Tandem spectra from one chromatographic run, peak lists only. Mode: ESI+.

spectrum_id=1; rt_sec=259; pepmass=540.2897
#Peak m/z	int
110.070	87
120.080	100
121.085	35
127.086	21
129.103	50
159.079	36
171.110	43
173.128	22
177.099	33
183.149	46
201.120	24
212.101	22
213.117	26
215.135	32
225.100	22
231.115	22
238.124	25
244.162	24
254.156	21
269.128	22
288.080	22
441.268	25

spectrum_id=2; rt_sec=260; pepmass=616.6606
#Peak m/z	int
171.074	19
173.127	100
175.115	18
201.084	18
201.123	61
226.127	19
229.115	16
242.147	24
244.090	16
258.148	17
269.129	17
270.138	23
288.152	24
329.178	16
341.184	16
357.178	28
383.194	18
434.212	16
444.209	23
491.234	44
540.008	24
590.304	27

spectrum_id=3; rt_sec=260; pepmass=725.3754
#Peak m/z	int
98.058	30
110.070	51
120.080	18
126.055	24
129.102	43
136.074	22
141.103	20
156.082	19
173.126	20
175.118	28
183.148	66
195.113	24
200.139	100
211.143	42
213.084	20
226.112	19
325.188	24
421.244	25
579.294	19
579.625	23
674.331	19
722.838	21

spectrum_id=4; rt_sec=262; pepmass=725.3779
#Peak m/z	int
98.057	50
120.079	28
126.057	39
129.101	79
136.075	26
155.115	36
158.092	25
175.117	64
183.148	89
193.136	24
195.116	33
199.106	23
200.138	100
211.141	60
228.135	47
325.187	79
533.246	30
546.931	23
579.282	52
579.622	24
722.858	44
723.850	37

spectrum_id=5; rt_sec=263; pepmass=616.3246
#Peak m/z	int
110.069	42
111.079	44
120.081	47
129.103	100
136.075	49
143.121	47
183.144	40
187.142	52
201.124	69
211.145	63
213.084	42
226.153	54
243.138	54
252.100	36
254.154	35
268.157	38
339.124	48
412.709	36
477.987	36
483.216	37
488.236	37
558.012	79

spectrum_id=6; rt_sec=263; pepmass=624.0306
#Peak m/z	int
475.992	4
477.988	5
540.004	12
558.015	4
622.029	100

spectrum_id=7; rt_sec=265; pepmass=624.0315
#Peak m/z	int
393.969	3
475.992	3
477.988	4
540.005	10
558.016	4
622.029	100

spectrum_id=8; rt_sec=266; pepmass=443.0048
#Peak m/z	int
127.084	47
129.102	78
130.085	21
141.101	25
143.081	70
155.081	40
173.126	34
183.114	21
185.090	22
191.085	31
200.137	27
201.122	100
213.084	60
226.152	41
228.135	23
229.116	43
239.160	28
246.174	24
266.168	24
283.178	28
344.144	23
382.245	32

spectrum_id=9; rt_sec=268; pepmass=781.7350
#Peak m/z	int
129.101	31
130.048	47
143.081	53
147.075	61
169.096	63
173.091	33
214.118	67
218.111	43
240.134	55
285.153	100
311.171	35
328.198	29
356.191	68
357.197	28
382.207	66
399.234	34
427.226	32
453.241	29
498.264	32
569.306	48
570.299	35
640.339	43

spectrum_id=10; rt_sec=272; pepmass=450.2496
#Peak m/z	int
103.053	34
110.071	66
120.079	100
129.101	54
131.079	22
136.069	24
147.115	30
166.062	31
171.111	32
173.128	27
175.073	34
183.149	22
192.078	32
200.173	32
203.069	45
209.100	52
260.085	25
271.214	35
281.110	23
322.184	26
329.241	23
348.164	27

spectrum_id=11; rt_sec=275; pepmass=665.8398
#Peak m/z	int
120.082	6
129.101	16
130.082	6
138.065	6
152.053	7
187.104	7
195.076	6
195.113	7
199.065	6
209.088	6
216.094	6
242.121	6
270.143	8
284.137	8
314.131	7
401.213	8
411.204	6
429.207	9
501.228	6
540.007	13
622.026	100
623.032	13

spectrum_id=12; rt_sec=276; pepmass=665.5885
#Peak m/z	int
129.101	21
129.121	7
157.096	9
185.093	7
187.071	11
200.136	12
201.122	8
213.085	7
216.099	7
226.154	7
227.110	7
259.098	7
264.101	7
315.145	7
341.139	7
394.176	8
429.211	7
470.188	7
489.045	7
540.007	8
622.024	100
623.023	10

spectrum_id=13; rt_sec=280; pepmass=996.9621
#Peak m/z	int
117.069	14
126.055	27
138.055	50
139.057	15
144.064	15
157.097	15
168.063	37
175.117	14
186.076	74
187.072	15
197.127	18
204.085	100
205.093	16
316.109	18
359.240	14
366.138	58
367.145	20
446.285	19
512.205	18
586.319	18
731.255	13
801.389	12

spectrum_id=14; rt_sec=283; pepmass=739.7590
#Peak m/z	int
110.071	20
120.079	21
129.101	100
136.076	40
143.080	21
159.078	35
168.063	20
169.134	29
171.076	24
171.146	28
201.123	23
257.160	25
275.167	20
282.106	20
323.188	24
328.164	36
355.157	21
511.307	21
550.330	26
568.343	57
569.343	21
622.018	23

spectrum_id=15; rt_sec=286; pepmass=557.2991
#Peak m/z	int
110.072	35
120.079	100
129.099	15
130.084	15
136.079	10
171.112	22
185.164	61
186.165	10
201.123	11
203.066	19
209.104	21
213.160	25
217.084	12
223.153	10
260.089	12
345.171	12
366.176	14
374.239	10
379.209	10
480.217	17
489.263	10
492.295	10

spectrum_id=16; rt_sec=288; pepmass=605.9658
#Peak m/z	int
104.050	24
110.072	42
120.080	48
129.101	100
136.074	38
166.083	32
201.122	52
205.095	24
208.104	26
226.152	38
229.114	23
235.117	31
237.122	46
240.137	22
242.188	23
287.168	27
314.163	25
400.162	23
442.216	32
472.254	23
496.250	23
583.272	24

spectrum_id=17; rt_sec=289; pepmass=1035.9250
#Peak m/z	int
138.057	26
175.121	22
231.058	34
240.131	24
273.070	26
284.201	23
287.089	22
314.181	34
328.160	26
388.097	100
389.104	23
455.171	23
473.183	43
501.178	82
502.187	30
572.218	100
573.215	28
643.255	97
644.249	24
756.337	47
757.336	29
942.358	22

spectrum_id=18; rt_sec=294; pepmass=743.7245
#Peak m/z	int
129.102	58
131.081	31
159.090	72
173.090	26
175.117	30
183.113	26
186.122	48
229.114	28
258.143	65
267.181	27
272.170	31
287.127	26
341.179	39
343.159	25
372.202	28
394.208	28
412.221	32
413.214	27
416.257	27
430.227	38
659.343	100
660.348	29

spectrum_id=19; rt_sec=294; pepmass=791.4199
#Peak m/z	int
129.102	55
136.076	38
155.080	25
157.097	27
159.090	59
166.059	64
176.116	26
186.123	30
187.069	27
209.141	28
237.134	100
238.136	31
240.134	25
341.183	23
350.216	81
352.201	23
416.258	29
417.264	28
451.262	35
659.342	78
729.930	44
758.412	34

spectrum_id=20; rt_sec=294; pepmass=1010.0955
#Peak m/z	int
102.055	25
158.042	50
175.117	31
185.129	34
186.080	37
226.113	32
231.056	44
273.069	39
343.206	26
388.097	100
389.096	34
455.176	27
458.231	52
473.186	55
501.180	69
572.215	89
573.219	31
643.260	31
644.254	43
680.816	25
756.343	23
905.399	31

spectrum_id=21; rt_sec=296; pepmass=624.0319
#Peak m/z	int
477.988	5
540.004	11
558.015	4
622.029	100

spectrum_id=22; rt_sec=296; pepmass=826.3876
#Peak m/z	int
110.071	45
127.089	29
129.102	100
136.073	23
141.098	22
155.080	32
183.146	22
199.107	27
226.117	24
226.154	23
227.100	27
260.189	22
266.113	26
267.152	25
286.152	25
315.219	21
377.204	21
430.227	21
440.242	23
558.244	22
674.274	21
679.808	21

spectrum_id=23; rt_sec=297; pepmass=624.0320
#Peak m/z	int
393.970	3
477.988	4
540.005	12
558.015	4
622.029	100

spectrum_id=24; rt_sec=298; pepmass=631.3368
#Peak m/z	int
102.055	29
129.101	90
130.103	26
132.077	25
139.085	32
159.090	96
166.060	36
170.059	30
171.110	26
173.090	32
183.111	29
186.124	25
187.108	41
199.106	30
209.136	25
220.107	43
226.157	31
229.115	28
237.133	100
258.146	28
260.136	26
350.215	50

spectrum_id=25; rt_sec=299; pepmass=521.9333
#Peak m/z	int
104.052	66
120.079	34
126.054	24
129.102	26
171.074	52
173.126	100
174.058	34
175.119	40
191.084	38
201.066	55
201.123	30
219.080	91
229.125	21
242.187	22
247.071	65
272.130	24
316.090	25
334.098	21
344.145	39
365.213	21
402.244	48
431.176	24

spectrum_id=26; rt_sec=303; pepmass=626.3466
#Peak m/z	int
129.102	5
133.087	5
144.076	3
159.090	3
331.952	5
374.967	3
393.970	7
394.971	5
415.969	3
456.993	3
457.998	4
475.995	4
477.987	4
478.995	3
540.011	5
541.006	18
542.007	9
560.015	4
622.024	6
623.031	100
624.034	47
626.348	23

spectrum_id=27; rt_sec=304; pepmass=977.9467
#Peak m/z	int
102.056	70
129.102	100
148.059	77
201.122	36
217.082	60
225.096	64
242.152	37
243.131	47
279.101	70
316.150	34
446.707	69
447.206	36
458.196	54
492.702	47
557.225	72
557.730	59
558.227	34
615.764	70
616.268	50
802.298	62
892.403	44
915.367	41

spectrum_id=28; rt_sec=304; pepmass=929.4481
#Peak m/z	int
120.079	10
129.101	14
156.076	18
201.124	37
213.084	14
229.116	60
230.117	17
257.143	11
284.138	27
301.159	12
341.160	11
358.161	100
359.160	19
397.223	11
471.239	14
548.249	12
605.275	29
685.357	14
693.830	27
694.332	25
697.173	11
929.458	19

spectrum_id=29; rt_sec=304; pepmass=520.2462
#Peak m/z	int
110.070	51
120.078	14
136.075	40
166.059	20
174.089	29
192.098	30
193.095	21
207.123	16
210.124	13
235.118	49
236.120	13
237.124	100
238.125	20
257.137	24
258.138	13
285.134	23
364.173	13
379.253	14
382.185	14
383.184	14
400.160	21
497.219	13

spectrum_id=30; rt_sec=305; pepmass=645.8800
#Peak m/z	int
110.069	31
116.069	42
120.080	39
121.084	27
129.101	100
133.085	100
136.078	24
139.086	23
144.076	80
155.097	25
159.090	21
166.089	29
177.111	48
183.154	22
188.101	63
199.106	28
210.118	32
221.137	47
420.213	26
427.183	24
525.308	22
644.006	67

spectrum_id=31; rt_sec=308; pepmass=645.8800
#Peak m/z	int
102.067	27
119.052	21
120.082	43
124.080	30
129.102	65
133.087	43
134.092	19
136.074	22
155.096	36
173.131	19
177.111	61
183.148	19
215.135	21
226.117	28
226.158	48
233.142	22
253.134	24
266.152	23
279.113	17
302.161	18
489.375	19
644.008	100

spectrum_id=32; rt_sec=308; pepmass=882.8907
#Peak m/z	int
129.101	21
158.043	15
203.069	12
231.061	31
250.122	17
256.163	19
273.070	27
388.097	99
389.101	19
473.187	32
474.192	15
501.181	66
502.182	22
572.218	100
573.221	24
582.232	13
643.254	59
644.255	20
696.282	17
756.340	32
757.332	16
811.380	14

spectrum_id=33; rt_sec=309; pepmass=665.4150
#Peak m/z	int
110.073	8
120.081	14
129.103	8
133.084	8
147.109	8
155.078	8
155.101	9
157.067	9
159.078	8
177.112	14
181.094	8
185.093	9
213.085	8
221.139	10
226.150	10
227.100	8
311.672	8
378.781	6
480.249	7
602.014	8
622.027	100
623.028	17

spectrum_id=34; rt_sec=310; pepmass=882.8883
#Peak m/z	int
129.101	53
183.148	23
201.119	20
203.066	22
231.061	46
250.122	31
273.071	37
355.227	29
360.097	30
388.097	100
438.178	26
473.189	43
501.180	82
502.181	29
572.216	90
573.222	35
583.249	20
643.251	65
644.258	22
696.270	30
756.335	24
811.305	24

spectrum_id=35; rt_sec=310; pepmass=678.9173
#Peak m/z	int
102.067	31
129.100	43
133.086	100
136.074	25
144.076	32
155.098	19
159.089	20
166.089	22
169.060	16
175.104	23
177.112	73
183.149	24
188.096	18
199.124	17
213.089	17
214.153	17
221.136	40
240.129	17
280.126	17
363.138	16
371.177	17
674.369	19

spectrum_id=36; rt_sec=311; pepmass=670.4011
#Peak m/z	int
92.946	18
120.078	21
125.849	16
127.084	21
129.100	29
133.086	56
141.098	18
155.094	21
167.082	20
171.078	19
177.110	26
199.124	35
215.136	16
245.138	19
251.152	17
303.718	16
308.200	20
456.989	16
529.244	18
540.008	26
622.032	100
623.030	36

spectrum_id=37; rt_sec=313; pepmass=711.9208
#Peak m/z	int
102.069	35
110.071	36
120.079	39
129.102	66
133.085	100
136.076	48
138.092	26
144.077	62
159.093	35
166.088	75
173.130	32
177.111	89
188.102	28
198.126	26
201.121	29
215.135	38
217.077	27
221.135	47
222.123	26
240.130	27
242.144	30
265.167	37

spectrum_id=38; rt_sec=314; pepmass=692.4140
#Peak m/z	int
102.066	33
110.071	37
124.079	26
129.101	100
133.085	78
147.114	30
155.095	25
159.088	33
175.087	28
177.110	61
187.141	31
188.103	29
213.121	32
215.137	28
221.140	29
227.101	37
240.101	25
309.150	24
497.220	25
540.007	40
602.024	58
650.996	26

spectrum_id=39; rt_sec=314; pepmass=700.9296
#Peak m/z	int
110.071	27
120.082	42
124.081	31
129.101	100
133.085	77
144.076	28
155.097	27
159.090	24
169.135	22
173.127	26
175.119	24
177.111	35
178.134	25
187.101	23
199.123	25
200.139	23
201.118	26
215.137	22
226.119	23
274.113	22
521.293	22
644.011	23

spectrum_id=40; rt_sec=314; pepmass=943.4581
#Peak m/z	int
120.079	35
129.100	33
148.063	22
155.083	22
157.094	23
183.111	26
186.089	36
199.105	38
213.087	41
240.132	22
251.120	31
295.143	21
318.165	100
323.173	22
332.160	22
392.203	38
461.222	35
465.237	27
479.232	45
608.282	24
626.307	25
943.461	28

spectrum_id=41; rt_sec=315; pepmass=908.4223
#Peak m/z	int
120.083	29
129.104	53
136.078	30
159.094	49
203.075	23
231.065	47
256.167	25
273.076	55
343.211	93
388.103	100
389.106	41
458.245	29
473.198	34
501.192	91
502.196	41
572.229	79
573.229	26
643.262	55
644.264	26
701.330	24
756.354	39
884.900	26

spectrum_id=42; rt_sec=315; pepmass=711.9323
#Peak m/z	int
102.057	16
104.054	21
110.071	21
129.104	100
133.088	32
136.077	51
149.077	22
157.097	20
169.137	18
186.125	23
187.146	48
197.129	16
200.141	14
201.127	31
215.141	27
242.151	14
243.135	17
244.094	20
260.110	65
300.119	21
373.197	26
661.414	18

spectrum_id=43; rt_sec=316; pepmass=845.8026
#Peak m/z	int
102.058	24
104.057	20
120.086	16
129.108	100
136.081	17
149.080	27
186.132	18
187.151	53
200.147	17
201.133	25
209.099	16
215.147	35
243.090	18
243.144	18
244.103	19
260.117	99
300.132	30
373.204	38
401.185	20
668.933	27
669.436	20
732.985	22

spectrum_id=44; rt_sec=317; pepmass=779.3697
#Peak m/z	int
104.057	17
110.076	21
129.108	100
136.081	30
149.079	31
186.131	25
187.152	46
197.136	18
201.132	25
214.164	19
215.147	41
240.145	20
243.091	23
243.144	20
244.101	17
260.117	86
300.131	22
373.205	27
401.185	16
661.937	18
725.960	24
726.462	18

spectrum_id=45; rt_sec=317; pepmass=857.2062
#Peak m/z	int
104.057	24
129.107	86
136.081	26
149.080	32
186.131	18
187.152	55
201.132	20
214.163	14
215.148	28
229.127	15
243.144	18
260.118	100
300.132	23
344.197	15
373.203	30
520.281	15
661.433	14
725.961	19
726.460	23
790.008	20
854.042	14
854.542	14

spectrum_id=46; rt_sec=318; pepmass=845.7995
#Peak m/z	int
102.059	15
104.057	24
120.085	19
129.107	91
136.081	28
149.081	19
157.104	21
186.132	19
187.152	44
201.131	20
209.100	16
215.148	30
243.089	15
243.145	19
260.117	100
261.122	17
300.131	21
373.203	33
668.931	18
669.435	16
732.988	19
733.486	24

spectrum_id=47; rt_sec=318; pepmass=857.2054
#Peak m/z	int
104.057	25
129.108	77
136.082	18
149.079	24
157.103	15
187.152	37
201.132	19
215.146	29
229.128	20
243.089	16
243.145	16
260.116	100
261.119	18
300.132	29
304.125	19
373.204	36
401.184	15
725.959	22
726.454	18
790.009	21
790.514	19
854.040	15

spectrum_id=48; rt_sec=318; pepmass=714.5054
#Peak m/z	int
101.075	10
102.059	14
104.058	16
110.076	18
120.085	41
129.107	100
136.082	38
149.080	19
159.098	17
186.131	17
187.151	25
201.132	12
203.073	10
215.148	15
240.107	17
240.144	12
258.119	15
260.117	44
261.170	11
300.132	12
373.206	17
661.433	12

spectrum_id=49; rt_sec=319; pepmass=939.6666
#Peak m/z	int
104.056	17
120.085	19
129.108	96
136.079	19
149.081	31
186.131	20
187.152	55
201.130	32
215.145	38
228.181	18
229.129	20
260.117	100
261.119	20
300.131	19
342.219	18
344.195	26
373.204	43
520.280	20
619.353	17
668.932	20
669.435	20
797.024	22

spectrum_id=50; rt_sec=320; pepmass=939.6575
#Peak m/z	int
104.056	19
120.085	30
129.106	68
149.079	41
175.123	19
185.098	17
186.129	27
187.073	18
187.149	49
200.144	20
201.131	20
215.146	44
229.126	18
239.159	24
240.141	17
243.140	41
244.099	27
260.115	100
344.193	24
373.202	42
383.164	17
732.971	20

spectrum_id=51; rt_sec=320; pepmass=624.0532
#Peak m/z	int
478.004	4
540.023	12
558.035	4
622.051	100

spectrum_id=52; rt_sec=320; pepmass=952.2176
#Peak m/z	int
102.057	21
104.056	22
120.083	20
129.107	43
149.078	25
183.117	16
187.149	38
201.129	33
214.162	17
215.145	24
229.128	24
243.143	32
260.114	100
300.129	24
344.195	16
373.203	44
401.178	16
520.280	16
725.952	19
790.002	15
790.496	23
854.033	15

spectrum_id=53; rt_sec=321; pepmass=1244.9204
#Peak m/z	int
101.074	15
120.084	20
129.068	17
129.105	100
136.078	24
186.099	12
215.145	11
216.098	13
221.098	15
240.104	52
258.116	42
283.156	13
292.173	12
312.124	15
329.154	43
330.161	12
458.203	23
480.295	22
608.391	19
736.495	18
852.450	12
995.946	13

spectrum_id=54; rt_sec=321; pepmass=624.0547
#Peak m/z	int
393.984	3
476.010	3
478.005	5
540.024	11
558.035	4
622.051	100

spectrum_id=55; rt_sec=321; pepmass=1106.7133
#Peak m/z	int
110.075	21
120.084	39
129.068	22
129.106	100
136.081	25
159.097	14
186.128	16
240.106	50
240.141	20
241.105	17
257.206	20
258.118	38
284.125	19
301.135	14
329.155	59
358.158	19
429.175	21
458.206	21
480.296	22
709.053	18
852.115	14
976.527	17

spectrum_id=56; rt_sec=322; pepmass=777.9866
#Peak m/z	int
102.057	22
120.085	26
129.106	100
136.080	28
183.117	17
186.129	23
187.150	52
197.136	15
201.127	29
209.100	16
215.146	23
229.124	18
242.156	15
243.144	17
244.099	15
260.114	73
261.168	15
300.128	15
373.203	22
661.426	15
725.953	20
726.453	24

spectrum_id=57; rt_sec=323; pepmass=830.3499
#Peak m/z	int
101.072	12
102.056	11
110.073	15
120.082	66
129.068	19
129.104	100
130.052	14
136.078	27
159.093	21
173.130	12
186.126	13
201.127	17
233.166	14
240.101	35
240.137	16
249.125	13
257.200	15
258.114	11
261.163	12
301.132	12
329.149	18
358.156	20

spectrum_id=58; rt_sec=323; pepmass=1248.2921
#Peak m/z	int
120.082	25
129.104	25
131.120	42
155.083	10
183.151	8
200.106	9
207.114	16
208.100	12
211.147	11
214.159	12
225.126	30
235.110	11
240.100	15
242.153	100
243.156	23
313.191	26
329.151	23
339.207	19
442.235	11
672.295	9
1232.436	10
1248.285	14

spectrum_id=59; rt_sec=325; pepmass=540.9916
#Peak m/z	int
102.068	35
124.080	14
131.069	14
133.085	100
133.127	11
134.090	14
144.075	24
146.092	20
155.098	30
166.088	33
168.104	15
171.089	11
175.096	12
177.112	52
199.092	13
219.120	13
221.138	18
324.906	12
375.194	11
393.209	16
481.251	11
525.286	11

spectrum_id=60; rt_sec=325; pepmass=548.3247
#Peak m/z	int
124.080	39
133.085	70
135.100	18
144.076	37
155.092	15
166.088	25
175.097	12
177.111	100
188.101	11
208.024	10
221.135	17
232.138	13
255.177	12
331.178	14
349.187	15
412.730	12
414.658	10
437.227	14
481.255	16
482.090	12
507.274	21
525.289	11

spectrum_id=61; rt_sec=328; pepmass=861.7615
#Peak m/z	int
110.071	92
120.081	70
129.102	67
130.087	26
136.076	69
147.112	33
181.103	28
209.102	31
210.106	21
230.149	24
248.160	82
258.108	23
282.143	27
337.198	49
365.192	69
408.235	25
436.228	47
446.258	88
447.262	26
593.327	25
786.049	21
861.764	100

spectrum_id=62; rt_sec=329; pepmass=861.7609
#Peak m/z	int
110.071	88
120.080	67
129.102	51
130.085	29
136.075	60
147.112	33
157.097	21
181.105	25
243.127	16
248.161	57
266.122	25
337.195	69
338.198	16
349.208	21
365.191	84
408.233	37
436.229	40
437.231	17
446.261	83
447.261	27
622.292	19
861.762	100

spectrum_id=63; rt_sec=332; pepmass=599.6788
#Peak m/z	int
102.068	22
110.068	29
120.081	21
129.101	22
131.066	24
133.085	69
144.077	58
145.079	19
146.094	25
160.043	24
166.088	66
173.127	18
177.112	100
188.104	41
221.137	22
232.126	24
393.205	19
394.215	18
420.222	22
437.243	22
485.259	16
500.287	19

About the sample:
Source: Homo sapiens
Mass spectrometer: maXis
Material: gastrointestinal mucosal biopsy or stool
Method: aqueous extract, maXis
Dataset: Human dataset
